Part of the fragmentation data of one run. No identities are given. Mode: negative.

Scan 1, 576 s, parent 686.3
116.9/6.7%
312.3/20.6%
313.3/5.9%
456.3/5.7%
572.0/6.3%
641.6/100.0%
642.6/17.1%

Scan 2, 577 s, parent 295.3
237.1/7.9%
295.3/100.0%

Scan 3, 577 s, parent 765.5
126.9/10.5%
765.5/100.0%
765.5/4.0%

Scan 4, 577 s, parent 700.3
312.3/54.6%
313.3/10.9%
456.3/7.7%
476.3/6.7%
496.3/6.8%
516.3/4.7%
540.3/3.2%
641.6/100.0%
641.6/3.1%
642.6/25.7%

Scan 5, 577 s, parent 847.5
126.9/7.0%
253.1/3.4%
255.2/51.0%
256.2/8.2%
301.2/100.0%
302.2/17.7%
491.3/11.4%
537.3/11.5%
775.5/7.8%

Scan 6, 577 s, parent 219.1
219.1/100.0%

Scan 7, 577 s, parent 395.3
100.0/100.0%

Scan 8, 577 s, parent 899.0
126.9/92.1%
255.2/55.4%
461.8/24.6%
567.4/22.8%
897.0/70.2%
899.0/100.0%

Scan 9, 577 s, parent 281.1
281.2/100.0%

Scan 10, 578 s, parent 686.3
126.9/13.6%
134.9/8.1%
312.3/40.9%
313.3/14.3%
476.3/13.4%
496.3/7.9%
559.5/13.2%
641.6/100.0%
642.6/20.4%
686.5/7.9%

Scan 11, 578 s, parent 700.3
265.0/4.0%
285.0/4.1%
305.0/10.5%
312.3/93.0%
313.3/18.0%
456.3/7.2%
476.3/11.9%
496.3/9.6%
497.3/3.5%
516.3/6.9%
540.3/6.0%
641.6/100.0%
642.6/35.4%

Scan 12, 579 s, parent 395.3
117.0/100.0%

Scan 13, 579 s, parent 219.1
154.9/53.1%
219.1/100.0%

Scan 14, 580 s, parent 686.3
116.9/7.9%
126.9/9.9%
305.0/6.0%
312.3/42.7%
313.3/6.5%
330.3/7.9%
457.3/8.3%
476.3/9.6%
496.3/7.2%
641.6/100.0%
642.6/27.4%

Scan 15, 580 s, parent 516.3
123.0/69.1%
126.9/100.0%
179.1/69.1%
365.2/89.1%
473.4/83.6%

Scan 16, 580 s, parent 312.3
221.1/100.0%

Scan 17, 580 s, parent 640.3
126.9/78.9%
161.1/100.0%
312.3/84.6%

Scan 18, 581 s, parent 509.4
509.3/100.0%

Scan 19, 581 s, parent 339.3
295.3/4.2%
339.2/1.2%
339.3/100.0%
339.7/1.2%

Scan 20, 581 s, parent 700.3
217.0/3.7%
265.0/7.6%
285.0/6.4%
312.3/100.0%
313.3/23.5%
325.0/3.8%
456.3/13.9%
476.3/21.1%
477.3/6.9%
496.3/17.6%
497.3/5.6%
516.3/17.0%
517.3/4.5%
541.3/3.9%
560.3/3.4%
641.6/91.9%
642.6/30.3%

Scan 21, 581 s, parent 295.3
295.3/100.0%

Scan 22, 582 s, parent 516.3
126.9/100.0%

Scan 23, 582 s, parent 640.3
119.0/46.9%
161.1/100.0%
309.3/45.7%
312.3/54.3%

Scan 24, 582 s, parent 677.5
126.9/100.0%

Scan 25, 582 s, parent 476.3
474.4/100.0%

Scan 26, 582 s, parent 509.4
126.9/100.0%
509.3/62.2%

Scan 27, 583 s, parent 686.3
126.9/16.2%
134.9/9.3%
265.0/8.2%
312.3/91.5%
313.3/11.9%
355.3/8.5%
476.3/27.8%
477.3/7.7%
496.3/7.5%
496.3/12.5%
516.3/10.1%
640.6/10.9%
641.6/100.0%
642.6/44.5%

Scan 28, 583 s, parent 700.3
243.0/3.3%
265.0/4.6%
305.0/4.1%
312.3/100.0%
313.3/26.2%
426.3/4.4%
456.3/8.2%
476.3/16.0%
496.3/12.8%
516.3/10.2%
517.3/3.2%
540.3/3.9%
641.6/67.5%
642.6/22.4%

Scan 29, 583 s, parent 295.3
295.2/2.8%
295.3/100.0%

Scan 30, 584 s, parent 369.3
369.3/100.0%

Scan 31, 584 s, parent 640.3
126.9/76.4%
161.1/100.0%
312.3/72.7%

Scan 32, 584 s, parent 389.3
329.3/100.0%

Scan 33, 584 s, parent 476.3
474.4/100.0%

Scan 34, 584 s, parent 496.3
252.7/8.3%
276.4/8.5%
363.2/100.0%
364.2/38.5%
365.2/14.3%
423.4/8.7%
433.3/44.5%
434.3/12.8%
435.3/8.3%
435.3/11.0%

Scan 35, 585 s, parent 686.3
126.9/14.0%
134.9/9.6%
305.0/6.5%
312.3/67.0%
313.3/10.6%
343.0/4.6%
456.3/4.8%
476.3/15.3%
496.3/16.6%
497.3/4.9%
517.3/4.6%
626.1/4.8%
641.6/100.0%
642.6/13.4%

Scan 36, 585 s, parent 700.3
265.0/3.0%
312.3/100.0%
313.3/19.3%
369.3/4.7%
426.3/3.2%
436.3/3.5%
456.3/7.6%
476.3/16.1%
477.3/5.5%
496.3/15.3%
497.3/3.4%
516.3/9.5%
517.3/3.9%
540.3/4.9%
641.6/60.7%
642.6/27.2%

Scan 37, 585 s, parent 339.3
339.3/100.0%

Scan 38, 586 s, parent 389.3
329.3/100.0%
331.3/38.6%

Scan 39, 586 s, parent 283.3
217.0/8.4%
283.3/100.0%

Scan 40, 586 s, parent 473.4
387.3/12.5%
473.3/14.0%
473.3/22.4%
473.4/100.0%

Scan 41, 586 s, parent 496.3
363.2/100.0%
364.2/24.4%
366.2/7.5%
433.3/41.2%
434.3/17.2%
435.3/13.7%
435.3/8.7%
458.4/10.5%

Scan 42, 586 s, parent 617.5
126.9/35.9%
285.3/13.3%
363.2/72.9%
364.2/13.8%
365.2/9.8%
531.4/69.6%
532.4/26.4%
533.4/10.3%
601.5/100.0%
602.5/31.4%
603.4/13.6%
617.5/16.1%

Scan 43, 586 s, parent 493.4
179.1/19.0%
363.2/100.0%
433.3/55.9%

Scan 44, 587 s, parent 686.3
126.9/12.8%
312.3/75.2%
313.3/8.8%
331.2/8.8%
436.3/8.3%
456.3/14.6%
496.3/6.9%
496.3/14.0%
516.3/10.8%
641.6/100.0%
642.6/49.7%

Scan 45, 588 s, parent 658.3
126.9/100.0%
284.3/78.0%
313.3/96.6%
325.3/72.9%

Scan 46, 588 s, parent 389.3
329.3/100.0%
330.3/30.1%

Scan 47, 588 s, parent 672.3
126.9/30.0%
265.0/24.1%
282.3/38.3%
284.3/100.0%
339.3/53.1%
340.3/44.5%
448.2/21.0%
468.2/23.8%
611.3/13.5%
612.3/13.5%
613.3/12.8%

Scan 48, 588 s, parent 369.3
309.3/100.0%
369.3/90.9%
369.3/89.1%

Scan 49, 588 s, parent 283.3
282.3/10.4%
283.3/100.0%

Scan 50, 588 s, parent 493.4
125.0/18.8%
179.1/29.5%
363.2/85.0%
433.3/100.0%

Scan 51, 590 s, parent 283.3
283.3/100.0%
283.7/2.2%

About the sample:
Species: Asparagopsis taxiformis
Instrument: Bruker timsTOF
Preparation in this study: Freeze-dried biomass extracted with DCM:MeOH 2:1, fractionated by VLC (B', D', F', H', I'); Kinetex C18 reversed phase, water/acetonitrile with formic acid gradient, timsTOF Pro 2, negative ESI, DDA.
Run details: sampling year: 2022; time: Summer; material: gametophyte thalli; temp: 24
Study: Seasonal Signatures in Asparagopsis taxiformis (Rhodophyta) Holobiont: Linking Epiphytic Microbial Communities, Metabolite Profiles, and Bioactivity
